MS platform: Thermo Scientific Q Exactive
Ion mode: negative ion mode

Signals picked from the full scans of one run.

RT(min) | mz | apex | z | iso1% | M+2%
2.57 | 381.156 | 8.6e5 | - | - | -
2.57 | 297.047 | 8.3e5 | - | - | -
2.57 | 547.275 | 7.6e5 | - | - | -
2.57 | 76.970 | 6.5e5 | - | - | -
2.58 | 231.992 | 1.1e6 | - | - | -
2.58 | 179.035 | 7.8e5 | - | - | -
2.58 | 321.134 | 7.3e5 | - | - | -
2.58 | 432.304 | 1.6e6 | - | - | -
2.58 | 503.250 | 1.1e6 | - | - | -
2.58 | 453.249 | 1.1e6 | - | - | -
2.58 | 415.162 | 9.9e5 | - | - | -
2.58 | 223.134 | 9.6e5 | - | - | -
2.58 | 499.328 | 7.0e5 | - | - | -
2.59 | 311.114 | 1.8e6 | - | - | -
2.59 | 457.209 | 1.6e6 | - | - | -
2.59 | 517.302 | 9.6e5 | - | - | -
2.59 | 515.251 | 9.2e5 | - | - | -
2.59 | 357.207 | 8.5e5 | - | - | -
2.60 | 170.131 | 1.4e6 | - | - | -
2.60 | 323.151 | 1.4e6 | - | - | -
2.60 | 455.193 | 1.0e6 | - | - | -
2.60 | 230.112 | 8.3e5 | - | - | -
2.60 | 485.239 | 1.3e6 | - | - | -
2.60 | 251.129 | 9.4e5 | - | - | -
2.61 | 434.212 | 1.4e6 | - | - | -
2.61 | 229.072 | 1.8e6 | - | - | -
2.61 | 311.187 | 1.6e6 | - | - | -
2.61 | 417.046 | 1.5e6 | - | - | -
2.61 | 255.101 | 1.5e6 | - | - | -
2.61 | 237.113 | 9.2e5 | - | - | -
2.61 | 397.151 | 8.1e5 | - | - | -
2.62 | 309.135 | 1.4e6 | - | - | -
2.62 | 351.145 | 1.0e6 | - | - | -
2.62 | 499.219 | 6.6e5 | - | - | -
2.62 | 417.177 | 1.9e6 | - | - | -
2.62 | 325.129 | 1.9e6 | - | - | -
2.62 | 328.258 | 1.6e6 | - | - | -
2.62 | 445.199 | 1.3e6 | - | - | -
2.62 | 499.255 | 1.0e6 | - | - | -
2.62 | 373.297 | 9.6e5 | - | - | -
